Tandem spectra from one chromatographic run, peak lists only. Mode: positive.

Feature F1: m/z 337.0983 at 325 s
280.263;100%
263.236;46%
298.271;33%
322.271;31%
262.248;29%
335.209;24%
152.070;19%
181.122;16%
304.263;16%
195.103;15%
215.183;15%
105.032;14%
105.074;14%
127.107;13%
135.119;13%
175.031;13%
265.263;13%
279.226;13%
303.225;13%
95.087;12%
133.077;12%
209.154;12%
251.099;12%

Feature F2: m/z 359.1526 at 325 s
149.059;100%
105.032;43%
150.061;10%
163.073;8%
111.044;7%
168.063;7%
343.252;7%
211.094;6%
123.085;6%
141.065;6%
203.120;6%
131.085;5%
341.121;5%
113.061;5%
151.109;5%
177.164;5%
178.090;5%
256.181;5%
226.216;5%
297.077;5%
322.271;4%

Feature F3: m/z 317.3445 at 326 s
149.059;100%
105.033;25%
150.062;14%
106.036;4%
151.065;3%
299.257;2%
100.119;2%
261.047;2%
122.101;1%
142.158;1%
181.197;1%
177.088;1%
215.154;1%
141.161;1%
161.100;1%
165.165;1%
188.012;1%
219.127;1%
263.200;1%
271.294;1%
272.126;1%
300.145;1%
297.303;1%

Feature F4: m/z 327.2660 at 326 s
226.215;100%
327.262;68%
227.218;21%
285.282;19%
299.267;18%
128.070;17%
300.273;16%
303.283;13%
145.097;7%
268.257;7%
267.266;6%
286.281;6%
107.087;5%
90.885;5%
123.124;5%
228.223;5%
113.056;5%
165.091;5%
109.069;5%
240.098;5%
113.095;4%
151.106;4%
209.154;4%
236.211;4%
250.080;4%
325.213;4%
125.093;4%
151.074;4%
235.204;4%
238.082;4%
269.266;4%
285.023;4%
117.100;4%
151.144;4%
183.169;4%
189.109;4%

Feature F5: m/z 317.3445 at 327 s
149.059;100%
150.063;17%
105.032;16%
245.223;5%
107.050;4%
263.236;4%
155.158;4%
123.116;4%
139.110;4%
247.124;4%
171.118;3%
174.037;3%
254.247;3%
299.250;3%
99.123;3%
280.237;3%
106.035;3%
113.063;3%
217.168;3%
231.166;3%
91.048;3%
129.051;3%
133.098;3%
142.127;3%
143.098;3%
151.067;3%
203.174;3%
253.252;3%
315.280;3%
153.124;2%
279.226;2%
111.113;2%
165.125;2%

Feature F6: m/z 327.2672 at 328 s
226.215;100%
327.263;76%
227.218;20%
285.277;17%
299.267;16%
145.095;6%
303.286;6%
128.069;4%
171.139;4%
300.272;4%
271.248;3%
267.265;3%
187.173;3%
199.161;3%
151.074;3%
249.285;3%
286.277;3%
105.068;2%
97.069;2%
121.099;2%
129.068;2%
311.247;2%
105.085;2%
151.111;2%
272.149;2%
126.100;2%
131.099;2%
287.284;2%
91.054;2%
161.130;2%
219.136;2%
223.204;2%
237.221;2%
246.075;2%
304.296;2%
163.146;2%

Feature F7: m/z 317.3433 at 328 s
149.058;100%
105.033;40%
150.061;24%
271.097;12%
106.035;11%
299.261;9%
314.028;9%
173.134;8%
141.958;7%
281.253;7%
109.101;7%
149.135;7%
153.129;7%
209.080;7%
212.163;7%
243.214;7%
315.192;7%
107.044;6%
171.061;6%
245.225;6%
253.246;6%
299.216;6%
151.064;6%
211.100;6%
101.056;6%
201.127;6%
273.229;6%
183.140;4%

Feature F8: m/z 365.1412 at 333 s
341.130;100%
348.253;49%
105.068;41%
314.268;39%
345.132;38%
123.113;36%
115.933;35%
93.066;33%
191.072;33%
143.099;32%
158.083;32%
213.966;32%
218.151;32%
267.157;32%
277.210;32%
282.281;32%
110.060;30%
165.082;30%
173.137;30%
249.182;30%
110.104;29%
129.121;29%
150.140;29%
223.148;29%
254.108;29%
260.139;29%
299.234;29%
340.208;29%
349.185;29%
107.075;28%
151.108;28%
155.071;28%
259.166;28%
319.151;28%
329.256;28%
342.137;28%

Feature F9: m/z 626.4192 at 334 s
199.167;100%
609.386;34%
610.389;18%
227.195;14%
190.114;11%
471.301;11%
461.290;10%
396.099;10%
95.087;10%
163.072;10%
163.128;10%
310.217;10%
611.389;10%
152.110;9%
244.167;9%
341.291;9%
439.107;9%
492.203;9%
296.290;9%
305.098;9%
365.134;9%
411.222;9%
609.199;9%
255.123;8%
327.146;8%
343.156;8%
357.188;8%
143.110;8%
149.101;8%
177.112;8%
337.153;8%
209.140;8%
259.172;8%
311.125;8%
323.109;8%
337.201;8%

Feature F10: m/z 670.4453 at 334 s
199.167;100%
670.435;47%
653.412;39%
654.416;21%
113.964;15%
200.172;13%
240.114;11%
362.294;10%
661.088;10%
565.308;10%
668.368;10%
398.129;10%
661.691;10%
99.044;9%
112.957;9%
253.142;9%
215.175;9%
377.307;9%
573.999;9%
171.139;9%
404.129;9%
227.127;8%
257.156;8%
354.058;8%
506.298;8%
184.104;8%
210.918;7%
303.195;7%
338.107;7%
426.299;7%
459.285;7%
661.431;7%
175.099;7%
190.949;7%
197.230;7%
283.047;7%

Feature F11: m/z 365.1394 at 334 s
341.124;100%
363.246;83%
105.036;71%
303.264;71%
97.998;69%
109.100;69%
195.100;69%
301.154;69%
313.261;69%
119.088;66%
165.125;66%
115.089;63%
239.154;63%
348.255;63%
233.072;60%
179.142;57%
191.141;57%
133.084;54%
159.110;54%
322.245;54%
195.121;43%
363.170;43%

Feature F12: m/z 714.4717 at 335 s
714.464;100%
199.168;79%
697.432;42%
698.439;32%
227.201;23%
445.339;19%
200.172;18%
99.045;11%
699.431;9%
481.266;8%
277.221;8%
378.223;7%
459.289;6%
518.982;6%
282.241;6%
291.216;6%
510.700;6%
507.237;6%
556.758;6%
640.466;6%
117.091;6%
227.127;6%
233.111;6%
287.150;6%
355.169;6%
382.251;6%
133.089;5%
203.180;5%
301.107;5%
460.297;5%
487.656;5%
620.364;5%
701.451;5%
709.424;5%
263.153;5%
314.215;5%

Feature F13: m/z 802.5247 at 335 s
802.519;100%
199.167;79%
200.171;32%
785.495;10%
786.499;10%
133.084;7%
787.508;7%
99.045;6%
230.203;6%
395.202;6%
794.853;6%
189.044;5%
314.187;5%
743.422;5%
109.059;5%
221.127;5%
227.205;5%
317.165;5%
484.282;5%
766.122;5%
111.038;5%
134.086;5%
207.024;5%
239.151;5%
351.190;5%
503.300;5%
685.082;5%
141.086;5%
303.177;5%
305.171;5%
635.327;5%
792.842;5%
211.143;4%
233.065;4%
258.244;4%
262.112;4%

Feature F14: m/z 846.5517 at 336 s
199.167;100%
829.517;20%
200.174;10%
830.532;9%
227.203;9%
844.511;9%
106.071;7%
415.271;7%
213.190;6%
177.109;6%
277.108;6%
328.200;6%
557.331;6%
635.341;6%
731.339;6%
373.236;6%
844.262;6%
197.149;6%
236.138;6%
321.299;6%
337.094;6%
461.260;6%
737.179;6%
133.084;5%
423.359;5%
482.284;5%
597.357;5%
770.011;5%
363.206;5%
525.356;5%
586.291;5%
691.504;5%
696.452;5%
834.516;5%
838.524;5%
843.592;5%

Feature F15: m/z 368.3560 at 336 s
366.138;100%
199.170;70%
366.356;52%
107.071;40%
102.018;36%
183.132;36%
118.092;32%
268.262;32%
291.124;32%
214.042;30%
320.288;30%
365.353;29%
366.221;29%
135.042;27%
137.061;27%
345.243;27%
151.023;26%
165.127;26%
184.169;26%
229.142;26%
268.325;26%
341.349;26%
350.257;23%
264.231;22%
321.288;22%
331.170;22%

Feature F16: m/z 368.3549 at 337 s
368.350;100%
365.351;17%
366.355;16%
366.141;14%
268.262;14%
215.187;10%
291.057;8%
345.162;8%
120.103;8%
175.102;8%
209.149;8%
121.103;7%
117.072;7%
95.012;7%
183.097;7%
197.119;7%
306.113;7%
110.102;6%
163.113;6%
259.165;6%
268.162;6%
331.259;6%
365.225;6%
320.295;6%
141.107;5%
365.137;5%

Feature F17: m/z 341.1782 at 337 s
191.106;100%
133.066;45%
163.074;34%
325.141;30%
107.048;29%
173.095;27%
135.078;23%
192.110;23%
161.096;20%
105.033;19%
339.107;15%
341.173;14%
105.069;13%
131.046;13%
240.229;11%
326.145;11%
323.171;11%
134.944;11%
193.115;11%
325.242;8%
136.080;8%
127.053;8%
215.184;8%
305.212;8%
326.172;8%
91.056;7%
95.086;7%
145.068;7%
249.094;7%
107.089;7%
143.087;7%
239.154;7%
339.251;7%
164.078;7%
251.002;7%
119.048;6%

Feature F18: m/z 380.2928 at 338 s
107.046;100%
159.118;89%
119.086;78%
149.135;72%
337.106;69%
247.258;67%
109.100;61%
220.120;61%
243.146;61%
255.063;61%
290.253;61%
291.192;61%
378.246;61%
100.071;58%
195.119;58%
232.121;58%
232.141;58%
250.243;58%
268.267;58%
320.293;58%
344.228;58%
365.138;58%
141.157;56%
190.943;56%
191.003;56%
191.102;56%
151.042;53%
193.031;53%
323.137;53%
336.223;53%
337.277;47%
161.091;42%

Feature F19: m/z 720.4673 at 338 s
380.287;100%
381.291;18%
199.169;17%
227.199;16%
718.490;13%
403.250;7%
711.960;6%
161.090;6%
175.102;5%
517.977;5%
681.403;5%
701.468;5%
272.116;5%
579.404;5%
280.138;5%
95.048;5%
155.074;5%
700.377;5%
133.084;4%
201.119;4%
249.078;4%
291.209;4%
325.124;4%
478.519;4%
673.893;4%
203.107;4%
257.108;4%
266.823;4%
337.288;4%
358.241;4%
388.253;4%
478.793;4%
492.286;4%
558.839;4%
564.729;4%
583.342;4%

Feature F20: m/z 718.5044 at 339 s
199.168;100%
227.200;84%
701.463;66%
713.431;49%
380.288;44%
702.466;44%
711.457;40%
117.088;28%
710.943;27%
177.114;26%
716.395;26%
287.159;26%
233.172;25%
254.152;24%
175.131;23%
681.449;22%
520.312;21%
575.281;21%
704.464;21%
440.282;20%
707.361;20%
133.086;19%
120.003;18%
128.068;18%
243.182;18%
680.406;18%
695.671;18%
705.891;18%
715.403;18%
240.114;17%
306.203;17%
412.202;17%
415.216;17%
510.970;17%
699.935;17%
715.729;17%

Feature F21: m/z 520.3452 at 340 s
184.072;100%
125.000;78%
104.105;44%
518.301;36%
157.115;30%
199.166;30%
267.167;25%
113.068;25%
139.112;25%
185.079;25%
502.331;25%
187.078;24%
141.091;23%
145.067;23%
362.196;23%
391.271;23%
115.074;22%
157.098;22%
166.056;22%
195.092;22%
227.199;22%
252.166;22%
369.206;22%
154.132;21%
299.130;21%
305.181;21%
356.737;21%
476.230;21%
483.363;21%
487.310;21%
133.103;20%
155.098;20%
234.156;20%
263.088;20%
283.181;20%
347.159;20%

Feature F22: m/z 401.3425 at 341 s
282.279;100%
283.280;25%
270.241;20%
284.292;17%
399.219;12%
271.248;12%
150.100;11%
115.040;9%
275.089;9%
269.238;9%
107.048;8%
260.155;7%
363.233;7%
135.039;7%
285.252;7%
292.204;7%
345.243;7%
140.009;6%
149.096;6%
254.247;6%
315.114;6%
322.230;6%
332.217;6%
211.178;6%
258.890;6%
266.167;6%
398.267;6%
399.366;6%
398.330;6%
339.262;6%
399.325;5%

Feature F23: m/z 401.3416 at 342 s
282.277;100%
283.279;26%
270.242;18%
399.317;12%
326.322;9%
384.228;8%
254.250;7%
317.218;7%
120.090;7%
125.071;7%
363.183;7%
97.026;7%
120.060;7%
207.141;7%
327.267;7%
383.277;6%
91.056;6%
178.980;6%
261.147;6%
284.289;6%
373.163;6%
355.325;5%
398.334;4%

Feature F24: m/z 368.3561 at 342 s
368.351;100%
366.139;15%
163.085;5%
325.145;5%
348.219;5%
285.279;5%
351.253;4%
120.101;4%
211.065;4%
321.299;4%
268.268;4%
366.353;4%

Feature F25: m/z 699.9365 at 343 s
227.199;100%
697.451;64%
699.931;39%
697.957;30%
689.445;24%
228.202;15%
680.417;13%
217.097;12%
175.097;11%
696.709;10%
379.047;10%
525.303;10%
680.915;10%
688.970;10%
384.244;9%
133.086;9%
199.089;9%
338.130;8%
479.316;8%
325.217;8%
667.393;8%
219.136;8%
251.078;8%
365.199;8%
393.214;8%
400.233;8%
681.724;8%
168.035;8%
233.117;8%
441.234;8%
508.905;8%
580.241;8%
688.925;8%
691.410;8%
437.228;7%

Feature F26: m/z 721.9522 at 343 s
227.198;100%
719.468;79%
719.967;66%
133.087;37%
228.203;22%
711.441;18%
713.924;17%
710.953;15%
306.156;15%
720.390;15%
365.139;14%
713.434;12%
447.781;11%
706.933;11%
371.228;11%
409.265;11%
679.422;11%
711.746;11%
275.145;10%
140.829;10%
265.159;10%
283.168;10%
291.199;10%
591.262;10%
605.691;10%
636.588;10%
177.112;9%
289.164;9%
389.284;9%
396.250;9%
658.402;9%
698.968;9%
716.442;9%
199.038;9%
229.207;9%
622.491;9%

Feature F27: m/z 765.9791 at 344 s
765.968;100%
227.199;80%
763.492;76%
763.991;71%
754.984;21%
228.202;19%
762.509;9%
133.084;8%
349.187;7%
367.150;7%
381.245;7%
755.490;7%
758.467;7%
525.291;6%
507.260;6%
117.090;6%
657.418;6%
757.957;6%
337.101;5%
578.658;5%
207.780;5%
331.173;5%
455.274;5%
707.832;5%
712.319;5%
736.835;5%
758.408;5%
199.120;5%
269.170;5%
762.003;5%
283.171;5%
375.198;5%
565.623;5%
734.721;5%
177.109;5%

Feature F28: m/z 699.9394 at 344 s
227.200;100%
699.933;91%
697.450;59%
697.953;39%
688.939;33%
691.409;21%
228.204;20%
689.442;19%
133.085;14%
481.268;11%
691.919;10%
243.121;10%
697.368;10%
689.929;9%
349.185;9%
393.199;9%
698.361;9%
437.236;8%
409.253;8%
676.047;8%
588.282;8%
401.213;7%
540.775;6%
684.047;6%
111.045;6%
337.108;6%
647.889;6%
658.382;6%
134.088;6%
360.183;6%
482.248;6%
583.359;6%
161.088;6%

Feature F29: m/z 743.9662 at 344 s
227.199;100%
743.956;88%
741.476;62%
741.984;47%
732.962;19%
735.947;18%
133.085;15%
733.464;15%
463.253;13%
742.101;12%
228.204;12%
481.260;11%
376.204;11%
177.111;10%
265.171;10%
375.206;10%
437.238;10%
438.227;9%
393.213;9%
494.044;9%
700.414;9%
710.331;9%
740.450;8%
349.180;8%
733.964;8%
721.438;8%
355.144;7%
616.667;7%
103.075;7%
227.143;7%
685.421;7%
724.956;7%
137.057;7%
222.157;7%
184.080;7%
226.212;7%

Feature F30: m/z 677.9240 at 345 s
677.915;100%
227.198;56%
675.440;43%
675.941;36%
365.135;32%
667.429;21%
666.931;20%
669.909;17%
228.202;12%
337.102;11%
366.136;10%
669.404;9%
667.925;7%
371.226;6%
133.087;6%
437.239;5%
565.267;5%
393.219;5%
367.148;5%
459.206;5%
548.109;5%
111.043;5%
479.231;5%
481.268;4%
331.166;4%
113.057;4%
365.276;4%
185.017;4%
564.332;4%
653.332;4%
674.408;4%

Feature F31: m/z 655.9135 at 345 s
655.904;100%
227.199;85%
653.927;38%
653.429;32%
647.388;19%
645.412;18%
349.178;15%
647.896;15%
644.907;15%
177.106;13%
228.203;12%
305.158;11%
133.086;11%
337.104;9%
645.910;9%
200.094;8%
338.121;8%
365.259;8%
636.414;7%
648.385;7%
593.401;7%
637.360;6%
174.080;6%
241.811;6%
522.335;6%
568.330;6%
611.311;6%
646.897;6%
653.362;6%
648.761;6%
652.398;6%
215.105;5%
367.215;5%
602.553;5%
615.383;5%
153.082;5%

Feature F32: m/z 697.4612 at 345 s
697.453;100%
227.199;83%
228.205;24%
688.941;18%
133.085;15%
691.914;12%
329.206;10%
221.137;10%
691.415;10%
217.100;10%
393.214;8%
526.282;8%
689.303;8%
481.261;8%
525.291;8%
305.156;7%
695.941;7%
262.136;7%
421.340;7%
623.503;7%
693.465;7%
694.758;7%
549.777;7%
156.073;6%
370.212;6%
527.094;6%
644.942;6%
259.124;6%
283.120;6%
385.144;6%
437.234;6%
574.957;6%
575.271;6%
666.394;6%

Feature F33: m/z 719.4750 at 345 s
227.200;100%
719.464;86%
133.085;29%
710.947;26%
711.452;16%
421.336;15%
131.069;13%
228.206;12%
591.328;12%
713.938;11%
711.955;10%
185.133;10%
422.352;10%
363.328;9%
717.467;9%
481.264;8%
570.321;8%
613.363;8%
437.234;8%
713.434;8%
714.444;8%
375.201;7%
177.131;7%
239.150;7%
362.790;7%
215.087;7%
372.234;7%

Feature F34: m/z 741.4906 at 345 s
227.199;100%
133.085;17%
732.962;16%
421.337;14%
228.203;14%
735.446;13%
296.296;9%
733.958;8%
735.941;8%
177.109;8%
239.143;8%
437.235;7%
229.204;7%
569.310;6%
702.899;6%
155.069;6%
331.174;6%
349.192;6%
531.368;6%
677.381;6%
265.166;5%
507.296;5%
179.094;5%
218.110;5%
271.235;5%
305.154;5%
422.344;5%
697.360;5%
175.095;4%
313.205;4%
359.292;4%
647.992;4%
723.370;4%
739.875;4%
733.477;4%

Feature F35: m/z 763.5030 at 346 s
227.200;100%
763.496;83%
228.203;21%
421.340;18%
133.084;16%
724.429;10%
183.169;9%
261.126;9%
463.256;9%
481.257;8%
420.241;7%
296.291;7%
724.939;7%
757.457;7%
305.155;7%
349.180;7%
755.987;7%
747.460;7%
155.066;6%
419.227;6%
725.412;6%
366.274;6%
547.281;6%
754.975;6%
365.125;5%
569.300;5%
755.480;5%
761.524;5%
525.287;5%
189.107;5%
221.140;5%
303.156;5%
318.272;5%
590.361;5%
653.330;5%
617.693;4%

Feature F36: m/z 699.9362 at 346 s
699.928;100%
227.199;89%
697.456;68%
697.951;39%
691.914;15%
688.943;15%
133.085;14%
691.413;14%
228.204;10%
689.947;8%
481.262;7%
692.423;7%
331.174;6%
177.112;6%
415.244;6%
690.447;6%
243.121;6%
689.439;6%
421.337;5%
131.071;5%
697.285;5%
111.042;5%
375.196;5%
393.213;5%
296.289;4%
350.181;4%
443.303;4%
283.175;4%
349.189;4%
437.242;4%
498.321;4%
479.246;4%
676.786;4%
266.157;3%
287.148;3%
505.246;3%

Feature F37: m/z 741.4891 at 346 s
227.200;100%
741.482;86%
228.204;29%
735.448;18%
133.086;16%
111.046;10%
421.344;10%
732.967;9%
177.111;8%
239.151;7%
735.945;7%
422.348;7%
243.122;7%
733.965;7%
183.170;7%
419.231;7%
305.156;7%
525.286;7%
443.295;6%
261.133;6%
333.174;6%
460.278;6%
723.366;6%
393.204;6%
733.459;6%
144.080;5%
363.332;5%
554.247;5%
437.232;5%
691.429;5%
121.103;5%
139.077;5%
609.302;5%
732.468;5%

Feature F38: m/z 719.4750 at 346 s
227.198;100%
719.465;70%
133.086;19%
621.422;14%
421.342;14%
711.459;12%
713.430;11%
228.203;10%
717.445;9%
481.252;8%
622.412;7%
710.952;7%
177.109;6%
712.474;5%
717.943;5%
305.154;5%
714.425;5%
183.169;5%
443.294;5%
221.141;4%
422.345;4%
331.171;4%
488.324;4%
102.066;4%
316.174;4%
193.117;4%
532.354;4%
638.781;4%
710.441;4%

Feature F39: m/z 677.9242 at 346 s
227.199;100%
677.916;72%
675.440;33%
675.942;32%
666.928;24%
669.404;19%
667.420;17%
228.204;15%
365.135;12%
133.086;11%
669.909;10%
577.392;9%
177.112;6%
287.143;6%
366.136;6%
481.259;6%
365.280;6%
658.412;5%
111.041;5%
95.087;5%
305.154;5%
667.933;5%
422.927;5%
638.515;5%
675.860;4%
658.924;4%
518.294;4%
514.792;4%
615.384;4%
664.506;4%
97.057;4%
579.396;4%
432.263;3%

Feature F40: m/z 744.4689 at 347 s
227.200;100%
741.980;60%
741.480;42%
742.480;34%
133.085;16%
228.204;15%
732.965;14%
733.464;9%
735.951;9%
735.441;8%
261.129;6%
287.147;5%
243.121;5%
421.337;5%
481.266;5%
183.174;4%
487.325;4%
551.316;4%
305.152;4%
393.207;4%
239.145;4%
507.282;4%
437.234;4%
525.279;4%
733.959;4%
725.364;4%
325.124;3%
419.225;3%
569.316;3%
736.952;3%
226.139;3%

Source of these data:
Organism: Homo sapiens
MS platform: maXis
Study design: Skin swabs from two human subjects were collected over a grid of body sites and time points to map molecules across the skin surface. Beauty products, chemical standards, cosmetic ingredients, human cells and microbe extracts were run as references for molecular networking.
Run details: material: skin swab
Project: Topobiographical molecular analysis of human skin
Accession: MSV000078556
